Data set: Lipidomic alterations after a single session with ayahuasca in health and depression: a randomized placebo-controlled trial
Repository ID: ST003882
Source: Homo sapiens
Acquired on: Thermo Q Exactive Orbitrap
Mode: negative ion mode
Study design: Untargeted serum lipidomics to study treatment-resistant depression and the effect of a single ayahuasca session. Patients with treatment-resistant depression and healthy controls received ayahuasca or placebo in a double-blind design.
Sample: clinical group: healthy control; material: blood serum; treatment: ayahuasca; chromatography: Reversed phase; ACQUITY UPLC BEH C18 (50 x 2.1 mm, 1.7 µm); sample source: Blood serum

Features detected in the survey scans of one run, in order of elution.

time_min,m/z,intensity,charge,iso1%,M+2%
12.21,287.9944,2.1e5,-,-,-
12.22,293.0802,2.2e5,-,-,-
12.22,387.2392,2.2e5,-,-,-
12.22,431.2652,2.2e5,-,-,-
12.22,439.3796,2.0e5,-,-,-
12.22,355.3219,2.0e5,-,-,-
12.22,355.2491,1.9e5,-,-,-
12.22,141.0533,1.7e5,-,-,-
12.22,369.1916,1.7e5,-,-,-
12.22,186.0312,1.7e5,-,-,-
12.22,279.1006,1.5e5,-,-,-
12.23,313.2386,3.8e5,-,-,-
12.23,450.1982,2.2e5,-,-,-
12.23,323.1689,2.0e5,-,-,-
12.23,100.9336,1.6e5,-,-,-
12.23,153.0227,1.5e5,-,-,-
12.24,411.1792,3.4e5,-,-,-
12.24,353.3063,2.4e5,-,-,-
12.24,475.2910,2.1e5,-,-,-
12.24,531.3173,2.1e5,-,-,-
12.24,355.1529,2.1e5,-,-,-
12.24,371.2802,2.0e5,-,-,-
12.24,483.1733,2.0e5,-,-,-
12.26,419.2284,3.9e5,-,-,-
12.26,397.3323,3.0e5,-,-,-
12.26,477.2703,2.6e5,-,-,-
12.26,509.3556,2.6e5,-,-,-
12.26,117.0558,2.2e5,-,-,-
12.27,171.0664,3.0e5,-,-,-
12.27,561.3267,2.7e5,-,-,-
12.27,159.1026,2.4e5,-,-,-
12.27,255.0876,2.3e5,-,-,-
12.27,547.3121,2.3e5,-,-,-
12.27,165.0669,2.2e5,-,-,-
12.27,297.1705,1.7e5,-,-,-
12.27,353.1991,1.6e5,-,-,-
12.28,382.3411,2.7e5,-,-,-
12.28,381.1685,2.2e5,-,-,-
12.28,125.0608,1.6e5,-,-,-
12.29,419.2653,3.1e5,-,-,-
12.29,281.1747,2.3e5,-,-,-
12.29,243.1966,1.9e5,-,-,-
12.29,257.0520,1.9e5,-,-,-
12.29,395.1662,1.8e5,-,-,-
12.29,394.2706,1.6e5,-,-,-
12.29,536.2713,1.6e5,-,-,-
12.31,389.2906,2.8e5,-,-,-
12.31,357.1560,2.3e5,-,-,-
12.31,101.0608,2.3e5,-,-,-
12.31,141.0921,1.8e5,-,-,-
12.31,501.2708,1.8e5,-,-,-
12.31,391.2339,1.8e5,-,-,-
12.32,253.1437,2.8e5,-,-,-
12.32,355.2128,2.0e5,-,-,-
12.32,369.1685,2.0e5,-,-,-
12.32,494.2243,2.0e5,-,-,-
12.32,314.1686,1.9e5,-,-,-
12.33,285.1710,3.3e5,-,-,-
12.33,141.0226,2.2e5,-,-,-
12.34,198.1136,3.7e5,-,-,-
12.34,487.2910,2.0e5,-,-,-
12.34,211.0590,1.9e5,-,-,-
12.35,229.1445,3.9e5,-,-,-
12.35,279.1638,2.6e5,-,-,-
12.35,258.9843,2.5e5,-,-,-
12.35,261.1708,2.3e5,-,-,-
12.35,233.1031,2.1e5,-,-,-
12.35,172.1061,2.0e5,-,-,-
12.35,277.1296,1.9e5,-,-,-
12.35,351.2519,1.8e5,-,-,-
12.37,311.1269,3.1e5,-,-,-
12.37,208.0156,2.6e5,-,-,-
12.37,355.1762,2.4e5,-,-,-
12.37,131.0714,2.3e5,-,-,-
12.37,383.3168,2.3e5,-,-,-
12.37,135.0452,2.1e5,-,-,-
12.37,475.1747,2.0e5,-,-,-
12.37,355.1529,1.9e5,-,-,-
12.37,207.0662,1.6e5,-,-,-
12.38,211.1340,4.1e5,-,-,-
12.38,422.3021,2.5e5,-,-,-
12.38,214.1087,2.2e5,-,-,-
12.38,369.2647,2.1e5,-,-,-
12.39,467.3124,3.6e5,-,-,-
12.39,523.2557,2.2e5,-,-,-
12.39,353.1995,2.2e5,-,-,-
12.39,467.3742,1.9e5,-,-,-
12.39,195.1027,1.9e5,-,-,-
12.39,491.2487,1.8e5,-,-,-
12.39,311.1867,1.6e5,-,-,-
12.39,129.0306,1.5e5,-,-,-
12.40,212.1293,4.0e5,-,-,-
12.40,283.2283,2.3e5,-,-,-
12.40,358.9618,1.7e5,-,-,-
12.40,443.0453,1.6e5,-,-,-
12.40,436.1824,1.6e5,-,-,-
12.40,267.2333,1.6e5,-,-,-
12.40,154.9475,1.5e5,-,-,-
12.41,660.5535,3.0e5,-,-,-
12.41,438.1985,2.2e5,-,-,-
12.41,362.9817,2.1e5,-,-,-
12.41,299.1136,1.9e5,-,-,-
12.41,418.2155,1.8e5,-,-,-
12.43,473.2807,4.3e5,-,-,-
12.43,487.2908,2.3e5,-,-,-
12.43,279.1005,1.9e5,-,-,-
12.44,229.1808,3.0e5,-,-,-
12.44,355.2126,1.8e5,-,-,-
12.44,415.2701,1.7e5,-,-,-
12.45,255.1240,4.4e5,-,-,-
12.45,227.0926,4.1e5,-,-,-
12.45,149.0608,2.3e5,-,-,-
12.45,267.1240,2.3e5,-,-,-
12.45,509.3519,1.8e5,-,-,-
12.46,187.1340,3.6e5,-,-,-
12.46,549.5249,2.1e5,-,-,-
12.46,172.9580,2.0e5,-,-,-
12.46,297.1706,2.0e5,-,-,-
12.47,266.1516,3.6e5,-,-,-
12.47,241.1810,3.5e5,-,-,-
12.47,383.2804,3.1e5,-,-,-
12.47,313.1750,2.8e5,-,-,-
12.47,469.2210,2.4e5,-,-,-
12.47,377.1821,2.2e5,-,-,-
12.47,531.2820,1.7e5,-,-,-
12.47,359.2439,1.7e5,-,-,-
12.47,367.1346,1.5e5,-,-,-
12.49,401.1814,2.7e5,-,-,-
12.49,450.1984,2.4e5,-,-,-
12.49,369.1915,1.9e5,-,-,-
12.49,353.2157,1.9e5,-,-,-
12.49,531.3170,1.8e5,-,-,-
12.49,501.2705,1.7e5,-,-,-
12.50,305.1760,3.5e5,-,-,-
12.50,141.0226,2.2e5,-,-,-
12.50,469.1577,2.1e5,-,-,-
12.50,282.9809,2.0e5,-,-,-
12.50,431.2652,1.8e5,-,-,-
12.51,133.9918,3.2e5,-,-,-
12.51,287.9945,2.5e5,-,-,-
12.51,194.9887,2.4e5,-,-,-
12.51,413.3273,1.9e5,-,-,-
12.51,341.3061,1.8e5,-,-,-
12.51,475.1754,1.6e5,-,-,-
12.51,168.0303,1.5e5,-,-,-
12.52,309.1737,3.5e5,-,-,-
12.52,397.1623,2.8e5,-,-,-
12.52,126.0925,2.2e5,-,-,-
12.52,323.1690,2.2e5,-,-,-
12.52,150.0019,2.0e5,-,-,-
12.52,395.1477,1.8e5,-,-,-
12.52,439.2103,1.6e5,-,-,-
12.52,487.2546,1.5e5,-,-,-
12.52,424.3878,1.4e5,-,-,-
12.53,184.0979,3.7e5,-,-,-
12.53,319.1400,2.6e5,-,-,-
12.55,165.0669,2.0e5,-,-,-
12.55,508.2395,1.8e5,-,-,-
12.55,144.1111,1.7e5,-,-,-
12.56,467.2055,2.8e5,-,-,-
12.56,253.0850,2.4e5,-,-,-
12.56,343.1405,2.0e5,-,-,-
12.56,153.0227,2.0e5,-,-,-
12.56,413.2543,1.7e5,-,-,-
12.56,267.2332,1.6e5,-,-,-
12.56,331.2127,1.5e5,-,-,-
12.57,217.0129,2.7e5,-,-,-
12.57,317.1244,2.1e5,-,-,-
12.57,424.1802,2.0e5,-,-,-
12.58,125.9948,2.8e5,-,-,-
12.58,341.1608,2.2e5,-,-,-
12.58,201.1497,1.9e5,-,-,-
12.58,259.0825,1.9e5,-,-,-
12.58,407.1479,1.3e5,-,-,-
12.60,489.1908,2.2e5,-,-,-
12.60,457.2806,1.9e5,-,-,-
12.60,299.1133,1.6e5,-,-,-
12.61,353.1735,2.7e5,-,-,-
12.61,141.0225,2.1e5,-,-,-
12.61,269.1029,1.7e5,-,-,-
12.61,328.1681,1.6e5,-,-,-
12.61,387.2387,1.5e5,-,-,-
12.61,122.0330,1.5e5,-,-,-
12.61,313.2022,1.5e5,-,-,-
12.62,173.1183,3.8e5,-,-,-
12.62,137.0608,2.1e5,-,-,-
12.62,297.1347,2.0e5,-,-,-
12.62,207.0663,1.7e5,-,-,-
12.62,215.0100,1.7e5,-,-,-
12.62,477.2334,1.7e5,-,-,-
12.63,126.9051,2.4e5,-,-,-
12.63,355.1530,2.3e5,-,-,-
12.63,197.0821,2.3e5,-,-,-
12.63,264.1606,1.7e5,-,-,-
12.63,236.1055,1.6e5,-,-,-
12.64,380.1573,2.1e5,-,-,-
12.64,511.3305,1.8e5,-,-,-
12.66,291.1452,2.3e5,-,-,-
12.66,375.1789,1.7e5,-,-,-
12.66,323.0905,1.6e5,-,-,-
12.67,360.0168,2.4e5,-,-,-
12.67,495.4419,1.8e5,-,-,-
12.67,391.1533,1.5e5,-,-,-
12.68,409.1637,4.5e5,-,-,-
12.68,367.1529,3.5e5,-,-,-
12.68,343.2493,1.7e5,-,-,-
12.68,186.0312,1.6e5,-,-,-
12.69,211.0976,2.4e5,-,-,-
12.69,477.2702,2.0e5,-,-,-
12.69,159.9756,1.9e5,-,-,-
12.69,397.1998,1.9e5,-,-,-
12.70,445.2080,1.8e5,-,-,-
12.70,465.2261,1.5e5,-,-,-
12.70,523.0208,1.3e5,-,-,-
12.72,352.2130,1.7e5,-,-,-
12.72,204.0265,1.6e5,-,-,-
12.72,182.9501,1.6e5,-,-,-
12.73,670.5736,2.4e5,-,-,-
12.73,422.2047,2.2e5,-,-,-
12.73,277.1296,1.8e5,-,-,-
12.73,194.9887,1.7e5,-,-,-
12.73,193.9621,1.4e5,-,-,-
12.73,517.2643,1.3e5,-,-,-
12.74,392.1565,2.5e5,-,-,-
12.74,315.2540,2.5e5,-,-,-
12.74,523.2562,2.2e5,-,-,-
12.74,169.0507,2.1e5,-,-,-
12.74,369.1918,1.8e5,-,-,-
12.74,214.1895,1.6e5,-,-,-
12.74,135.0453,1.6e5,-,-,-
12.74,203.1290,1.5e5,-,-,-
12.74,259.0825,1.5e5,-,-,-
12.75,494.2243,2.0e5,-,-,-
12.75,489.2703,1.9e5,-,-,-
12.75,382.3410,1.7e5,-,-,-
12.75,367.2854,1.7e5,-,-,-
12.75,195.1027,1.5e5,-,-,-
12.77,394.1737,3.5e5,-,-,-
12.77,369.1685,1.9e5,-,-,-
12.77,269.1030,1.7e5,-,-,-
12.77,389.2907,1.5e5,-,-,-
12.78,307.0956,3.5e5,-,-,-
12.78,203.0298,2.6e5,-,-,-
12.78,267.1240,2.2e5,-,-,-
12.78,452.2138,2.1e5,-,-,-
12.78,297.1347,1.6e5,-,-,-
12.78,531.3173,1.5e5,-,-,-
12.78,111.0452,1.3e5,-,-,-
12.79,206.1551,1.8e5,-,-,-
12.80,478.2294,2.4e5,-,-,-
12.80,295.1316,2.1e5,-,-,-
12.80,483.1733,2.0e5,-,-,-
12.80,381.1322,1.9e5,-,-,-
12.80,438.1982,1.8e5,-,-,-
12.80,408.1513,1.6e5,-,-,-
12.81,357.1565,2.1e5,-,-,-
12.81,418.2158,1.7e5,-,-,-
12.83,279.9180,4.0e5,-,-,-
12.83,436.1824,2.7e5,-,-,-
12.83,279.1006,2.5e5,-,-,-
12.83,101.0609,2.1e5,-,-,-
12.83,214.1531,1.9e5,-,-,-
12.83,422.3022,1.8e5,-,-,-
12.83,536.2713,1.7e5,-,-,-
12.83,329.1971,1.6e5,-,-,-
12.83,130.9922,1.6e5,-,-,-
12.83,122.0329,1.6e5,-,-,-
12.83,283.1190,1.5e5,-,-,-
12.83,496.2400,1.4e5,-,-,-
12.84,209.9689,3.9e5,-,-,-
12.84,357.2284,2.0e5,-,-,-
12.84,215.0098,1.7e5,-,-,-
12.84,287.9944,1.6e5,-,-,-
12.85,369.1277,3.4e5,-,-,-
12.85,410.1629,3.1e5,-,-,-
12.85,343.0371,2.2e5,-,-,-
12.85,403.2700,1.8e5,-,-,-
12.85,186.0312,1.4e5,-,-,-
12.86,391.1975,1.8e5,-,-,-
12.86,135.0452,1.6e5,-,-,-
12.89,260.9464,3.1e5,-,-,-
12.89,321.1113,2.4e5,-,-,-
12.89,469.1579,1.7e5,-,-,-
12.89,327.2177,1.7e5,-,-,-
12.89,443.2285,1.5e5,-,-,-
12.89,415.1741,1.5e5,-,-,-
12.90,353.1736,2.4e5,-,-,-
12.90,367.1344,2.0e5,-,-,-
12.90,459.3274,1.9e5,-,-,-
12.90,670.5732,1.7e5,-,-,-
12.90,277.1292,1.7e5,-,-,-
12.90,355.1349,1.4e5,-,-,-
12.90,389.2908,1.4e5,-,-,-
12.91,230.9147,2.7e5,-,-,-
12.91,323.1267,2.3e5,-,-,-
12.91,435.2154,1.9e5,-,-,-
12.91,367.2854,1.8e5,-,-,-
12.91,420.1876,1.7e5,-,-,-
12.91,361.9892,1.4e5,-,-,-
12.92,497.1676,4.1e5,-,-,-
12.92,349.1422,3.2e5,-,-,-
12.92,363.1218,1.8e5,-,-,-
12.92,126.0924,1.7e5,-,-,-
12.92,281.1751,1.6e5,-,-,-
12.93,287.1139,4.0e5,-,-,-
12.93,341.1371,3.7e5,-,-,-
12.93,451.2108,3.5e5,-,-,-
12.93,295.0955,3.3e5,-,-,-
12.93,397.1998,2.2e5,-,-,-
12.93,200.9048,2.2e5,-,-,-
12.95,206.9747,3.3e5,-,-,-
12.95,325.1422,2.6e5,-,-,-
12.95,467.2056,2.6e5,-,-,-
12.95,179.9557,2.5e5,-,-,-
12.95,157.9082,2.3e5,-,-,-
12.95,328.1684,1.9e5,-,-,-
12.95,377.1734,1.6e5,-,-,-
12.95,465.2266,1.6e5,-,-,-
12.95,137.0608,1.4e5,-,-,-
12.96,381.1686,3.0e5,-,-,-
12.96,437.1950,2.2e5,-,-,-
12.96,395.1477,1.9e5,-,-,-
12.96,425.2761,1.5e5,-,-,-
12.97,293.0801,2.7e5,-,-,-
12.97,131.0713,1.8e5,-,-,-
12.97,421.1639,1.5e5,-,-,-
12.97,152.9366,1.4e5,-,-,-
12.98,339.1580,3.5e5,-,-,-
12.98,241.0713,2.8e5,-,-,-
12.98,337.1061,2.0e5,-,-,-
13.00,108.9965,3.7e5,-,-,-
13.00,351.1218,3.4e5,-,-,-
13.00,146.8667,2.7e5,-,-,-
13.00,381.2049,2.4e5,-,-,-
13.00,325.1061,2.2e5,-,-,-
13.00,486.3095,1.9e5,-,-,-
13.00,409.1998,1.8e5,-,-,-
13.00,325.2011,1.7e5,-,-,-
13.00,434.2031,1.6e5,-,-,-
13.00,299.1138,1.5e5,-,-,-
13.00,180.0666,1.4e5,-,-,-
13.01,337.1424,3.1e5,-,-,-
13.01,243.0874,3.1e5,-,-,-
13.01,183.9309,2.1e5,-,-,-
13.01,293.1163,1.9e5,-,-,-
13.01,334.9705,1.8e5,-,-,-
13.01,507.2372,1.7e5,-,-,-
13.01,329.1522,1.7e5,-,-,-
13.01,425.1948,1.7e5,-,-,-
13.01,407.1478,1.7e5,-,-,-
13.02,484.3126,3.5e5,-,-,-
13.02,335.2358,2.6e5,-,-,-
13.02,323.0905,2.1e5,-,-,-
13.02,391.1531,2.0e5,-,-,-
13.02,417.3223,1.9e5,-,-,-
13.02,182.9887,1.5e5,-,-,-
13.03,213.0770,3.0e5,-,-,-
13.03,395.1839,2.4e5,-,-,-
13.03,509.2522,2.2e5,-,-,-
13.03,455.2054,2.0e5,-,-,-
13.03,357.1555,1.7e5,-,-,-
13.04,197.9303,4.0e5,-,-,-
13.04,396.1464,3.6e5,-,-,-
13.04,335.1268,2.9e5,-,-,-
13.04,259.0825,2.6e5,-,-,-
13.04,153.0227,1.8e5,-,-,-
13.04,425.3274,1.7e5,-,-,-
13.04,211.0978,1.6e5,-,-,-
13.05,222.9521,4.0e5,-,-,-
13.05,519.1491,2.4e5,-,-,-
13.05,201.1497,2.1e5,-,-,-
13.05,155.9111,2.0e5,-,-,-
13.05,199.0614,1.5e5,-,-,-
13.05,245.1759,1.4e5,-,-,-
13.07,279.9181,4.3e5,-,-,-
13.07,309.1112,3.2e5,-,-,-
13.07,144.8697,2.5e5,-,-,-
13.07,356.1717,1.7e5,-,-,-
13.07,311.1503,1.4e5,-,-,-
13.07,152.8837,1.3e5,-,-,-
13.07,165.0670,1.3e5,-,-,-
13.08,383.1438,3.1e5,-,-,-
13.08,182.9500,2.9e5,-,-,-
13.08,255.0877,2.7e5,-,-,-
13.08,135.0452,2.1e5,-,-,-
13.08,439.2105,1.8e5,-,-,-
13.08,367.2618,1.6e5,-,-,-
13.08,367.1166,1.6e5,-,-,-
13.08,415.1743,1.6e5,-,-,-
13.08,425.1587,1.4e5,-,-,-
13.09,515.3003,4.0e5,-,-,-
13.09,593.2774,2.5e5,-,-,-
13.09,511.3307,2.3e5,-,-,-
13.09,531.2825,2.1e5,-,-,-
13.09,561.2884,2.0e5,-,-,-
13.10,173.8857,3.6e5,-,-,-
13.10,452.2139,2.3e5,-,-,-
13.10,257.0521,2.1e5,-,-,-
13.10,253.1081,2.0e5,-,-,-
13.10,131.0350,1.9e5,-,-,-
